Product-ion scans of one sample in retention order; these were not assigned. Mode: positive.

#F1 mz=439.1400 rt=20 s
BEGIN PEAKS
> 439.1420 / 100
> 291.0933 / 15
> 287.7777 / 3
> 277.0888 / 33
> 265.0591 / 7
> 249.0824 / 4
> 245.0514 / 4
> 173.0303 / 4
> 163.8555 / 3
END PEAKS

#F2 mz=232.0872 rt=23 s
BEGIN PEAKS
> 232.0874 / 100
> 214.1431 / 5
> 214.1079 / 6
> 200.1273 / 5
> 186.1127 / 6
> 171.0639 / 4
> 144.0916 / 4
> 142.0865 / 5
> 140.0704 / 5
> 116.0705 / 6
> 105.9522 / 3
> 84.0809 / 5
> 70.0656 / 13
> 60.0811 / 4
END PEAKS

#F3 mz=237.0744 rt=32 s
BEGIN PEAKS
> 221.0785 / 100
> 192.1015 / 57
> 181.0474 / 88
> 136.0754 / 44
> 110.0607 / 50
> 89.0598 / 50
> 87.0439 / 58
> 70.0653 / 42
> 51.9649 / 40
END PEAKS

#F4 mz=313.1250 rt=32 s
BEGIN PEAKS
> 313.1256 / 100
> 295.1154 / 3
> 247.8944 / 2
> 151.0388 / 5
> 85.1090 / 2
> 55.9860 / 2
END PEAKS

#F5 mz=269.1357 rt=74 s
BEGIN PEAKS
> 269.1355 / 100
> 251.1261 / 4
> 251.0901 / 5
> 118.9476 / 4
> 95.8713 / 4
> 73.9785 / 3
> 62.9854 / 3
END PEAKS

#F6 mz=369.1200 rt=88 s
BEGIN PEAKS
> 337.0877 / 100
> 221.1726 / 44
> 214.8886 / 44
> 179.9102 / 42
END PEAKS

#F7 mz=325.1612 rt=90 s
BEGIN PEAKS
> 325.1624 / 100
> 307.1505 / 6
> 307.1180 / 5
> 279.1853 / 4
> 247.7652 / 4
END PEAKS

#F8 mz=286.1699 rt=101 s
BEGIN PEAKS
> 286.1700 / 100
> 267.1559 / 43
> 75.0512 / 4
> 74.9434 / 4
END PEAKS

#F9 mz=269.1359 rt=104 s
BEGIN PEAKS
> 269.1355 / 100
> 265.9549 / 4
> 251.1256 / 6
> 104.0768 / 3
> 61.0266 / 3
END PEAKS

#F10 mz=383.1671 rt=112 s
BEGIN PEAKS
> 383.1672 / 100
> 259.2185 / 5
END PEAKS

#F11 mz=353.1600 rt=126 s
BEGIN PEAKS
> 353.1570 / 100
> 149.8604 / 3
END PEAKS

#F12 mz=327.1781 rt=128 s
BEGIN PEAKS
> 327.1772 / 100
> 309.1670 / 13
> 267.1227 / 3
> 181.0496 / 6
> 158.0882 / 3
END PEAKS

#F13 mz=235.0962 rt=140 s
BEGIN PEAKS
> 235.0957 / 45
> 217.1199 / 2
> 217.0861 / 9
> 208.0239 / 2
> 203.0684 / 2
> 189.1279 / 4
> 189.0907 / 4
> 189.0544 / 3
> 177.0912 / 4
> 175.0750 / 7
> 173.0602 / 10
> 165.0913 / 3
> 161.0963 / 3
> 161.0592 / 2
> 159.0804 / 2
> 154.1982 / 2
> 149.0962 / 3
> 147.0801 / 2
> 145.0646 / 9
> 129.0698 / 3
> 119.0854 / 3
> 114.8373 / 2
> 105.0698 / 2
> 99.0437 / 4
> 86.0965 / 100
> 79.0093 / 2
END PEAKS

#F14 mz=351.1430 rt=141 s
BEGIN PEAKS
> 351.1412 / 100
> 333.1318 / 16
> 316.1259 / 6
> 315.1224 / 84
> 303.1229 / 18
> 293.1338 / 7
> 283.0959 / 84
> 265.0842 / 7
> 255.1009 / 33
> 239.1063 / 98
> 237.0905 / 10
> 227.1067 / 16
> 225.0901 / 8
> 224.0831 / 17
> 211.1119 / 23
> 209.0963 / 16
> 207.0802 / 6
> 205.0856 / 17
> 199.1119 / 6
> 197.0957 / 7
> 196.0873 / 20
> 195.0796 / 6
> 194.0724 / 6
> 193.0856 / 15
> 182.0742 / 5
> 181.1014 / 6
> 179.0853 / 7
> 167.0704 / 28
END PEAKS

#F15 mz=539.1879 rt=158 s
BEGIN PEAKS
> 539.1884 / 100
> 290.8222 / 2
> 285.2103 / 2
> 175.0365 / 56
> 159.9238 / 2
END PEAKS

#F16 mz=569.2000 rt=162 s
BEGIN PEAKS
> 569.1981 / 100
> 177.0470 / 8
> 175.0362 / 95
> 112.8441 / 8
> 52.9746 / 6
END PEAKS

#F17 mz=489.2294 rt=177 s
BEGIN PEAKS
> 489.2278 / 100
> 357.1866 / 3
> 336.0971 / 5
> 335.0962 / 4
> 264.0597 / 5
> 203.0307 / 11
> 181.0493 / 52
> 99.0444 / 3
> 97.8607 / 2
> 88.0156 / 2
> 85.0282 / 5
> 80.0321 / 2
END PEAKS

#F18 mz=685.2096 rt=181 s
BEGIN PEAKS
> 685.2104 / 34
> 461.5220 / 6
> 372.9692 / 6
> 368.4005 / 7
> 331.1534 / 8
> 268.2121 / 6
> 245.7588 / 6
> 205.0475 / 33
> 181.0492 / 10
> 177.0908 / 34
> 176.0389 / 6
> 175.0364 / 100
> 163.0757 / 8
> 137.0592 / 7
> 90.0184 / 6
> 53.9038 / 4
END PEAKS

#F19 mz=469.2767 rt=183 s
BEGIN PEAKS
> 451.2711 / 100
> 170.9781 / 14
END PEAKS

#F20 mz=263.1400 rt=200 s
BEGIN PEAKS
> 263.1439 / 100
> 245.1545 / 14
> 235.1123 / 26
> 234.1042 / 10
> 221.0972 / 15
> 207.0805 / 15
> 195.0804 / 14
> 183.0801 / 12
> 181.0646 / 20
> 177.0910 / 14
> 175.1117 / 10
> 161.0959 / 13
> 159.0806 / 10
> 157.0648 / 10
> 147.0804 / 10
> 135.0806 / 16
> 133.1014 / 13
> 121.0649 / 11
> 119.0855 / 13
> 109.0647 / 15
> 107.0857 / 12
> 99.0440 / 10
> 95.0856 / 20
> 95.0491 / 12
> 93.0699 / 15
> 91.0541 / 17
> 81.0701 / 17
> 71.0494 / 11
END PEAKS

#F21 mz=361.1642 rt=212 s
BEGIN PEAKS
> 361.1622 / 60
> 285.1115 / 23
> 257.1169 / 21
> 225.0913 / 19
> 191.1062 / 21
> 189.0908 / 87
> 181.0858 / 100
> 181.0495 / 15
> 167.0705 / 77
> 165.0909 / 18
> 165.0544 / 19
> 163.0756 / 30
> 163.0391 / 54
> 161.0956 / 19
> 161.0598 / 28
> 157.0646 / 19
> 153.0545 / 16
> 151.0754 / 30
> 147.0440 / 19
> 137.0597 / 19
> 135.0803 / 20
> 129.0697 / 18
> 123.0440 / 40
> 121.0646 / 27
> 109.0649 / 17
> 107.0490 / 19
> 99.0442 / 21
> 93.0699 / 19
END PEAKS

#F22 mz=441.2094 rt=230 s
BEGIN PEAKS
> 441.2102 / 100
> 429.4746 / 5
> 426.8629 / 5
> 409.1188 / 6
> 197.0785 / 7
> 179.1060 / 5
> 167.0715 / 5
> 157.1012 / 5
> 149.0956 / 8
> 145.1012 / 6
> 133.1009 / 6
> 125.0961 / 9
> 125.0599 / 7
> 123.0802 / 10
> 111.0807 / 5
> 109.0647 / 7
> 107.0856 / 8
> 105.0699 / 5
> 99.0442 / 10
> 97.1012 / 10
> 97.0648 / 9
> 95.0856 / 8
> 95.0491 / 10
> 93.0698 / 5
> 83.0492 / 7
> 81.0700 / 7
> 79.0544 / 6
> 67.0546 / 6
END PEAKS

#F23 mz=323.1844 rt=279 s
BEGIN PEAKS
> 323.1831 / 100
> 305.2093 / 19
> 305.1728 / 24
> 287.1624 / 17
> 161.0959 / 18
> 153.0907 / 53
> 149.0957 / 23
> 135.0804 / 24
> 133.1010 / 21
> 125.0962 / 21
> 123.0802 / 25
> 121.1011 / 19
> 119.0855 / 19
> 111.0804 / 23
> 109.1010 / 17
> 109.0647 / 35
> 107.0854 / 27
> 105.0696 / 20
> 99.0803 / 23
> 99.0440 / 19
> 97.0647 / 18
> 95.0854 / 26
> 95.0490 / 18
> 93.0698 / 36
> 81.0699 / 24
> 71.0494 / 21
> 69.0337 / 18
> 67.0545 / 18
END PEAKS

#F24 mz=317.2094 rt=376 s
BEGIN PEAKS
> 317.2094 / 100
> 271.2023 / 8
> 231.1037 / 6
> 179.1080 / 7
> 175.1113 / 10
> 173.0961 / 7
> 171.1169 / 8
> 161.0963 / 7
> 159.1172 / 9
> 147.1171 / 13
> 145.1008 / 12
> 135.0806 / 7
> 121.0648 / 9
> 109.1012 / 13
> 109.0643 / 7
> 107.0858 / 11
> 105.0699 / 10
> 99.9185 / 6
> 99.0806 / 12
> 95.0854 / 13
> 93.0699 / 8
> 85.0647 / 6
> 83.0858 / 7
> 81.0701 / 11
> 78.0379 / 5
> 67.0546 / 7
> 55.0547 / 7
> 54.0167 / 5
END PEAKS

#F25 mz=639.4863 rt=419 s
BEGIN PEAKS
> 639.4819 / 8
> 375.2415 / 8
> 358.2361 / 5
> 357.2314 / 77
> 340.2238 / 7
> 339.2209 / 100
> 322.2144 / 2
> 321.2095 / 39
> 302.8028 / 1
> 249.9073 / 1
> 133.1011 / 1
> 125.0966 / 2
> 123.0806 / 2
> 121.1009 / 2
> 119.0853 / 2
> 109.1011 / 2
> 107.0855 / 1
> 95.0855 / 3
> 93.0699 / 5
> 81.0703 / 2
END PEAKS

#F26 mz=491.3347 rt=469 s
BEGIN PEAKS
> 491.3385 / 100
> 334.2128 / 8
> 280.7671 / 7
> 213.9356 / 6
> 209.1175 / 10
> 191.0661 / 8
> 163.1122 / 7
> 149.0966 / 11
> 135.1163 / 9
> 121.1010 / 10
> 109.1013 / 10
> 107.0856 / 9
> 81.0700 / 13
> 71.0493 / 6
> 69.0704 / 7
> 57.0703 / 7
END PEAKS

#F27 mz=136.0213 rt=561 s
BEGIN PEAKS
> 136.0215 / 100
> 123.1642 / 1
> 121.0884 / 3
> 109.0762 / 2
> 94.8995 / 2
> 92.0816 / 1
> 79.0708 / 1
END PEAKS

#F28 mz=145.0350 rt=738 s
BEGIN PEAKS
> 140.0300 / 2
> 126.9554 / 2
> 123.0228 / 1
> 122.0193 / 100
> 121.9662 / 33
> 120.9805 / 2
> 104.0090 / 1
> 103.9555 / 4
> 102.9704 / 5
> 97.0076 / 7
> 90.9477 / 1
> 84.9598 / 20
> 78.9976 / 1
> 62.9293 / 6
END PEAKS

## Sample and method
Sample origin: Homo sapiens
Instrument: Q Exactive
Preparation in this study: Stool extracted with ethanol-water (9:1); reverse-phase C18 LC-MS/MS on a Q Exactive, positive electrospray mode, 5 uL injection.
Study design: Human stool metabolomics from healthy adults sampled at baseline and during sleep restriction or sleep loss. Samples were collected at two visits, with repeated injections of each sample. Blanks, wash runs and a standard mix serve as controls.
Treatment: baseline (normal sleep)
Material: stool
Extract: ethanol-water (9:1)
Method: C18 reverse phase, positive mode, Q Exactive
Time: visit 2
Project: ONR Primary - Stool
Repository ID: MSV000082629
